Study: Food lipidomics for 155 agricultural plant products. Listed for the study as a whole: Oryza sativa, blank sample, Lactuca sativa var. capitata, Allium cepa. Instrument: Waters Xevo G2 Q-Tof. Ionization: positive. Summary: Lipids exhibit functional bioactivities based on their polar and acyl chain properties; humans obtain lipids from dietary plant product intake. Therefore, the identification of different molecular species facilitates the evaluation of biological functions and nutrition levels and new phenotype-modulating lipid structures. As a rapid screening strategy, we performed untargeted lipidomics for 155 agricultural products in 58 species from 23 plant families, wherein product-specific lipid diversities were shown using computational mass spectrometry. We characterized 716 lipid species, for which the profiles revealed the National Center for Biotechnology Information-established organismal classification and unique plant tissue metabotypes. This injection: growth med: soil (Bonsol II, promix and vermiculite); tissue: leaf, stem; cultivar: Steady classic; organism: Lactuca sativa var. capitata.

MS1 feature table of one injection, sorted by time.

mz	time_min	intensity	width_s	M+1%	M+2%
716.5220	7.70	8.2e2	9	-	-
818.7229	7.70	7.0e2	8	-	-
695.4649	7.70	6.5e2	25	-	-
279.1555	7.70	5.6e2	14	-	-
170.1299	7.72	1.0e3	54	-	-
916.6746	7.72	5.9e2	6	-	-
909.5320	7.72	4.9e2	9	-	-
713.4836	7.72	4.4e2	10	-	-
392.2918	7.74	5.3e2	14	-	-
167.0340	7.74	4.9e2	15	-	-
780.7176	7.74	4.2e2	15	-	-
1009.8508	7.74	3.8e2	7	-	-
697.4853	7.76	5.8e2	10	-	-
1052.8881	7.77	6.4e2	7	-	-
1035.8748	7.77	4.8e2	5	-	-
534.4250	7.77	4.3e2	16	-	-
819.7371	7.77	4.1e2	10	-	-
580.5998	7.77	4.1e2	9	-	-
880.7231	7.79	1.1e3	4	-	-
883.7662	7.79	7.7e2	7	-	-
882.7453	7.81	1.4e3	10	52	-
995.8749	7.81	1.2e3	11	-	-
695.4522	7.81	5.5e2	16	-	-
750.8966	7.81	3.9e2	9	-	-
697.4750	7.81	3.9e2	13	-	-
787.5829	7.83	1.4e3	8	-	-
151.0757	7.83	1.3e3	7	-	-
889.5468	7.83	8.5e2	4	-	-
810.7045	7.83	6.8e2	7	-	-
667.5465	7.83	5.9e2	5	67	-
891.0528	7.83	5.6e2	8	139	-
259.2461	7.83	5.2e2	6	-	-
163.1477	7.83	5.1e2	6	-	-
745.5901	7.83	4.8e2	11	-	-
410.3810	7.83	3.3e2	7	-	-
758.5776	7.85	9.7e2	12	-	-
1022.8817	7.85	7.5e2	8	-	-
899.5505	7.85	4.7e2	5	-	-
781.5564	7.85	3.7e2	9	-	-
128.1049	7.85	3.2e2	13	-	-
1037.8730	7.88	1.3e3	13	-	-
657.6078	7.88	3.4e2	8	-	-
745.5999	7.90	3.9e2	11	-	-
784.5834	7.90	3.5e2	13	-	-
875.7077	7.93	1.6e3	8	-	-
1022.9044	7.93	8.6e2	12	56	-
1000.8734	7.93	6.7e2	5	-	-
147.9292	7.93	5.3e2	13	-	-
913.7840	7.95	1.3e3	7	-	-
897.6566	7.95	1.1e3	7	-	-
956.8269	7.95	1.0e3	11	76	-
952.8077	7.95	8.7e2	6	-	-
970.8317	7.95	7.4e2	9	-	-
688.4995	7.95	6.0e2	10	-	-
927.7954	7.95	4.9e2	4	-	-
673.4857	7.95	4.9e2	9	-	-
879.7454	7.95	4.2e2	4	-	-
575.4903	7.95	3.6e2	10	-	-
958.8001	7.95	3.1e2	7	-	-
1027.8810	7.97	1.3e3	5	-	-
900.7692	7.97	1.2e3	6	-	-
918.7000	7.97	9.7e2	8	-	-
910.7836	7.97	8.9e2	8	-	-
898.6444	7.97	7.3e2	5	-	-
899.0426	7.97	7.1e2	10	-	-
1014.8489	7.97	6.6e2	7	-	-
794.7217	7.99	8.9e2	9	38	-
780.5403	7.99	7.7e2	5	-	-
970.8067	7.99	6.3e2	8	-	-
759.5753	7.99	5.5e2	6	-	-
129.1020	7.99	4.1e2	12	-	-
1038.8437	7.99	3.5e2	8	-	-
1026.8752	8.01	9.9e2	8	-	-
830.7021	8.01	5.6e2	9	-	-
860.7852	8.01	4.0e2	2	-	-
829.6990	8.01	3.9e2	8	-	-
917.7073	8.02	1.1e3	5	-	-
829.7181	8.02	6.5e2	4	60	-
1038.8893	8.02	6.0e2	12	-	-
183.1487	8.02	3.7e2	6	-	-
697.4817	8.02	3.4e2	7	-	-
391.2873	8.03	1.0e3	6	-	-
715.5101	8.03	7.3e2	6	-	-
953.8259	8.03	6.2e2	6	-	-
894.5416	8.03	5.8e2	6	-	-
782.7146	8.04	6.6e2	6	-	-
171.1476	8.04	3.8e2	10	-	-
899.5643	8.04	3.7e2	7	-	-
958.8230	8.04	3.2e2	4	-	-
634.6511	8.05	5.4e2	2	-	-
907.5211	8.05	3.2e2	7	-	-
780.5581	8.05	3.1e2	4	-	-
784.5966	8.05	3.0e2	2	-	-
658.6071	8.06	1.4e3	4	39	16
783.5704	8.06	3.2e2	5	-	-
1131.3332	8.06	3.0e2	3	-	-
782.7472	8.07	6.1e2	4	-	-
696.4612	8.07	5.0e2	3	-	-
1128.3136	8.07	4.2e2	2	65	-
886.7752	8.07	4.2e2	4	-	-
699.6368	8.07	4.1e2	5	-	-
717.4422	8.07	3.3e2	5	-	-
821.7466	8.07	1.1e3	5	46	-
535.4271	8.07	5.8e2	8	-	-
279.1595	8.07	3.8e2	5	-	-
149.0264	8.08	5.0e2	5	-	-
575.4975	8.08	4.7e2	2	-	-
783.7234	8.08	4.4e2	6	-	-
821.7618	8.08	9.9e2	3	51	-
716.5165	8.08	5.7e2	1	-	-
592.6151	8.08	4.4e2	1	-	-
926.8113	8.08	4.1e2	1	-	-
338.3406	8.08	3.6e2	5	-	-
748.7167	8.08	3.5e2	3	-	-
970.8454	8.08	3.0e2	1	-	-
956.8008	8.09	8.2e2	4	-	-
888.8023	8.09	4.4e2	2	-	-
673.4870	8.09	3.8e2	2	-	-
888.0620	8.09	3.8e2	5	75	-
758.5686	8.09	1.1e3	8	-	-
715.4990	8.09	5.4e2	2	-	-
167.0338	8.09	4.9e2	3	-	-
767.6468	8.09	3.6e2	3	-	-
843.6968	8.09	3.2e2	4	-	-
576.4994	8.09	3.2e2	3	-	-
691.5133	8.09	6.5e2	3	-	-
689.5010	8.09	4.7e2	1	-	-
809.5523	8.09	3.9e2	1	-	-
873.5907	8.10	6.4e2	3	-	-
849.7723	8.10	6.0e2	7	-	-
766.6604	8.10	5.5e2	3	-	-
895.5399	8.10	3.8e2	2	-	-
889.5377	8.10	5.3e2	1	-	-
713.4963	8.10	4.2e2	7	-	-
719.4652	8.10	3.1e2	4	-	-
708.6826	8.10	3.1e2	2	-	-
1037.8889	8.10	3.0e2	4	-	-
888.7816	8.11	7.5e2	2	-	-
688.4781	8.11	3.3e2	4	-	-
784.5708	8.11	5.3e2	2	-	-
848.7596	8.12	9.8e2	3	-	-
771.5239	8.12	7.3e2	3	-	-
1036.8818	8.12	7.0e2	5	-	-
766.6504	8.12	6.7e2	2	-	-
773.5206	8.12	5.0e2	6	-	-
768.6640	8.12	4.5e2	3	-	-
964.8350	8.12	4.5e2	3	-	-
938.8158	8.12	4.0e2	1	-	-
149.9310	8.12	1.3e3	6	-	-
808.5506	8.12	6.7e2	4	-	-
782.7349	8.12	5.4e2	3	-	-
190.9614	8.12	4.8e2	2	-	-
392.2819	8.12	4.2e2	3	-	-
410.3880	8.12	3.4e2	3	-	-
893.5478	8.13	1.1e3	2	-	-
885.7633	8.13	7.3e2	4	-	-
1037.8976	8.13	4.1e2	3	-	-
756.5546	8.13	3.2e2	2	-	-
151.1240	8.13	3.2e2	3	-	-
884.7712	8.13	1.3e3	4	56	-
171.1468	8.13	3.6e2	4	-	-
1543.1940	8.13	3.4e2	3	-	-
724.6988	8.13	3.4e2	2	-	-
190.9528	8.13	8.2e2	2	-	-
1024.8792	8.13	4.0e2	2	-	-
808.7432	8.14	1.2e3	6	-	-
780.5442	8.14	6.6e2	3	-	-
772.7030	8.14	5.7e2	5	-	-
782.5692	8.14	4.4e2	3	44	-
128.1092	8.14	3.1e2	4	-	-
893.5289	8.14	7.4e2	2	-	-
697.4823	8.14	4.5e2	5	-	-
892.5490	8.15	9.0e2	3	-	-
1024.8976	8.15	5.8e2	6	-	-
279.1585	8.15	5.3e2	3	-	-
759.5757	8.15	4.6e2	3	-	-
994.8773	8.15	4.2e2	2	-	-
926.8143	8.15	3.8e2	2	-	-
894.5359	8.15	7.2e2	5	-	-
695.4529	8.15	4.9e2	5	-	-
915.8364	8.15	4.8e2	2	-	-
1064.9471	8.15	3.6e2	3	-	-
848.7738	8.16	8.8e2	4	-	-
910.7882	8.16	7.5e2	4	70	-
1064.9062	8.16	4.5e2	7	-	-
892.5185	8.16	3.5e2	5	-	-
893.5456	8.17	8.7e2	3	-	-
956.8081	8.17	4.3e2	7	-	-
708.6609	8.17	4.1e2	6	-	-
887.7932	8.18	8.4e2	7	-	-
1003.8547	8.18	6.6e2	6	-	-
957.8301	8.18	5.8e2	5	-	-
848.7629	8.19	1.0e3	5	-	-
894.5627	8.19	6.7e2	10	-	-
784.5668	8.19	6.6e2	2	-	-
582.6200	8.20	1.4e3	7	-	-
876.7735	8.20	8.2e2	5	-	-
118.0839	8.20	4.3e2	5	-	-
893.7019	8.21	1.1e3	5	-	-
894.7185	8.21	9.8e2	5	32	-
946.8004	8.21	5.1e2	5	67	-
1003.9036	8.21	3.6e2	7	-	-
989.8553	8.22	9.6e2	7	-	-
1002.8714	8.22	9.6e2	6	-	-
886.7871	8.22	9.5e2	7	-	-
873.6610	8.22	7.6e2	3	-	-
688.4847	8.22	6.7e2	5	-	-
538.4306	8.22	3.8e2	9	-	-
149.9313	8.23	8.2e2	9	-	-
565.5967	8.23	7.5e2	6	-	-
893.5643	8.25	5.6e2	4	-	-
149.0201	8.25	5.5e2	9	-	-
575.5009	8.25	4.1e2	9	-	-
926.8033	8.27	1.4e3	4	-	-
1015.8812	8.27	1.4e3	4	40	-
927.8338	8.27	1.2e3	6	-	-
834.7601	8.27	1.1e3	6	54	-
968.8130	8.27	1.1e3	8	-	-
926.8456	8.27	7.8e2	6	-	-
712.4842	8.27	7.6e2	7	-	-
920.7238	8.27	5.8e2	6	-	-
970.8553	8.27	4.3e2	5	-	-
808.5626	8.27	4.0e2	11	-	-
982.8472	8.27	3.3e2	7	-	-
682.7006	8.27	3.2e2	6	-	-
968.8301	8.28	8.9e2	8	97	-
782.5625	8.28	6.8e2	7	57	-
1028.8844	8.28	6.7e2	8	-	-
705.6424	8.28	4.1e2	6	-	-
716.5266	8.28	4.0e2	8	-	-
494.4749	8.30	1.1e3	5	-	-
912.7925	8.30	8.0e2	7	-	-
813.5274	8.30	7.6e2	5	-	-
813.5627	8.30	6.2e2	9	-	-
478.4500	8.30	6.0e2	4	-	-
811.5809	8.30	4.1e2	7	-	-
167.0369	8.30	3.7e2	7	-	-
764.7387	8.30	3.4e2	9	-	-
796.7405	8.32	1.3e3	5	60	-
764.7255	8.32	7.0e2	6	51	-
814.5589	8.32	5.6e2	5	-	-
758.5879	8.32	4.0e2	7	-	-
925.8191	8.33	1.3e3	3	-	-
409.3839	8.33	1.2e3	8	-	-
169.1315	8.33	6.1e2	3	-	-
712.5133	8.33	4.7e2	8	-	-
691.4994	8.34	3.8e2	5	-	-
590.6018	8.35	1.2e3	4	33	-
704.6324	8.35	5.0e2	5	-	-
859.8136	8.35	3.5e2	4	-	-
892.5545	8.36	3.2e2	3	-	-
695.4772	8.37	7.9e2	4	-	-
997.8496	8.37	5.4e2	4	-	-
999.8105	8.37	4.7e2	4	-	-
620.6252	8.37	4.1e2	4	45	-
967.8549	8.37	4.0e2	3	-	-
392.2865	8.38	6.0e2	2	-	-
977.8197	8.38	4.2e2	2	-	-
409.3920	8.39	1.4e3	3	-	-
715.5077	8.39	5.9e2	9	-	-
782.5577	8.39	5.6e2	5	-	-
886.8031	8.39	4.4e2	2	-	-
781.5656	8.39	3.8e2	1	-	-
719.4621	8.39	3.6e2	6	-	-
1085.7030	8.39	3.1e2	4	-	-
170.1262	8.39	7.5e2	3	-	-
890.5477	8.39	5.5e2	5	-	-
894.5377	8.39	5.4e2	5	-	-
978.8399	8.39	3.5e2	3	-	-
538.4402	8.39	3.2e2	5	-	-
903.7324	8.39	3.0e2	1	-	-
712.4900	8.39	1.2e3	4	-	-
749.6243	8.39	8.5e2	2	-	-
887.7810	8.39	6.0e2	2	-	-
939.8347	8.39	6.0e2	2	-	-
1065.9073	8.39	4.7e2	3	-	-
984.8500	8.39	4.7e2	3	-	-
717.4403	8.39	3.8e2	4	-	-
147.9319	8.40	9.2e2	6	-	-
713.4746	8.40	4.3e2	3	-	-
1064.9160	8.40	4.2e2	5	-	-
1083.7283	8.40	3.9e2	4	-	-
391.2830	8.40	1.4e3	55	-	-
188.9588	8.40	9.0e2	5	-	-
1035.8952	8.40	8.1e2	2	-	-
750.6255	8.40	6.7e2	6	-	-
848.8005	8.40	6.3e2	2	-	-
966.8312	8.40	5.6e2	5	-	-
697.4817	8.40	5.2e2	6	-	-
977.7964	8.40	4.8e2	1	-	-
1085.7388	8.40	4.7e2	3	-	-
167.0337	8.40	3.5e2	3	-	-
1064.8928	8.40	3.4e2	4	-	-
1086.7228	8.41	5.2e2	4	-	-
972.8494	8.41	4.4e2	3	-	-
689.5012	8.41	3.3e2	3	-	-
886.7912	8.41	1.4e3	2	-	-
872.5801	8.41	1.2e3	4	-	-
695.4593	8.41	7.0e2	10	-	-
392.2916	8.41	4.4e2	4	-	-
645.6474	8.41	3.4e2	2	-	-
749.6125	8.42	1.4e3	2	-	-
889.5553	8.42	5.7e2	1	-	-
710.4782	8.42	3.5e2	13	-	-
125.1061	8.42	3.0e2	3	-	-
758.5818	8.42	7.3e2	2	39	-
169.1310	8.42	6.6e2	2	-	-
190.9573	8.43	1.0e3	5	-	-
893.5441	8.43	9.3e2	9	-	-
810.7512	8.43	7.2e2	3	-	-
972.8599	8.43	7.1e2	4	-	-
716.5182	8.43	4.7e2	5	-	-
553.4364	8.43	4.3e2	2	-	-
873.5846	8.43	3.9e2	2	-	-
863.7766	8.43	3.8e2	2	-	-
149.9314	8.43	8.1e2	12	-	-
873.5736	8.43	4.5e2	6	-	-
1083.7500	8.43	3.6e2	4	-	-
279.1645	8.43	3.6e2	3	-	-
913.7814	8.43	3.4e2	2	-	-
718.5299	8.43	3.2e2	3	-	-
783.5613	8.43	3.0e2	2	-	-
714.5065	8.43	1.5e3	34	-	-
887.8066	8.43	1.0e3	3	-	-
977.8377	8.43	6.4e2	6	-	-
811.7797	8.43	5.6e2	2	-	-
158.1539	8.43	3.8e2	1	-	-
912.8066	8.44	4.4e2	3	-	-
575.5006	8.44	4.3e2	18	-	-
967.8373	8.44	3.6e2	8	-	-
973.8702	8.44	4.6e2	5	-	-
1034.8732	8.44	3.5e2	6	-	-
870.7131	8.44	3.3e2	5	-	-
118.0855	8.44	3.1e2	1	-	-
927.8260	8.45	1.4e3	4	31	-
170.1294	8.45	9.1e2	13	-	-
810.7663	8.45	6.9e2	3	-	-
538.4490	8.45	5.5e2	2	-	-
766.6495	8.45	3.9e2	3	-	-
927.8111	8.46	1.2e3	5	-	-
887.7880	8.46	6.6e2	4	-	-
904.7803	8.47	3.2e2	3	-	-
715.5114	8.48	7.5e2	3	-	-
877.7896	8.48	5.4e2	3	-	-
918.8112	8.48	4.9e2	2	-	-
410.3788	8.48	3.7e2	4	-	-
785.5612	8.48	3.6e2	7	-	-
690.4959	8.48	1.2e3	12	-	-
810.7472	8.48	1.1e3	5	60	-
758.5716	8.48	9.3e2	8	-	-
965.8636	8.48	5.9e2	4	-	-
853.7292	8.49	1.0e3	5	-	-
894.5350	8.49	6.0e2	9	-	-
171.1475	8.49	5.8e2	3	-	-
538.4378	8.49	3.6e2	8	-	-
662.6713	8.50	8.4e2	6	-	-
716.5123	8.50	6.3e2	8	-	-
892.7944	8.50	5.5e2	5	51	-
784.5462	8.50	4.0e2	8	79	-
991.8630	8.50	3.5e2	7	-	-
879.7441	8.52	6.7e2	7	-	-
645.6569	8.52	5.5e2	5	-	-
837.7654	8.52	4.9e2	4	-	-
169.1298	8.52	4.8e2	8	-	-
892.8106	8.52	3.9e2	8	-	-
537.4486	8.53	8.9e2	7	-	-
896.7305	8.53	7.0e2	3	-	-
917.8580	8.53	4.4e2	5	-	-
697.4570	8.54	6.0e2	5	-	-
990.8703	8.54	5.9e2	6	-	-
893.5300	8.54	5.6e2	10	-	-
944.8166	8.54	5.3e2	5	-	-
810.7863	8.54	4.9e2	7	-	-
886.5527	8.54	4.7e2	3	-	-
888.7539	8.55	3.4e2	4	-	-
712.4910	8.56	9.2e2	9	-	-
615.6099	8.58	7.4e2	5	-	-
888.7888	8.58	3.6e2	5	-	-
895.7084	8.58	3.2e2	4	-	-
829.6884	8.59	3.7e2	6	-	-
682.6409	8.59	3.5e2	5	-	-
994.8599	8.59	1.2e3	6	-	-
905.7567	8.59	1.1e3	3	-	-
970.8419	8.59	5.5e2	4	94	-
914.8123	8.59	4.6e2	6	-	-
829.7057	8.59	4.6e2	6	-	-
904.7806	8.59	3.0e2	3	-	-
894.5587	8.60	4.7e2	6	-	-
167.0370	8.60	3.2e2	8	-	-
599.5075	8.60	3.0e2	5	-	-
830.7266	8.61	9.8e2	3	-	-
906.7388	8.61	4.9e2	5	-	-
837.7774	8.61	4.1e2	5	72	-
1035.8982	8.61	3.9e2	5	-	-
1030.8974	8.61	3.5e2	6	-	-
690.6198	8.62	1.2e3	6	-	-
690.5138	8.62	1.1e3	5	-	-
830.6966	8.62	1.1e3	6	-	-
1016.8718	8.62	5.7e2	4	-	-
695.4693	8.62	5.7e2	2	-	-
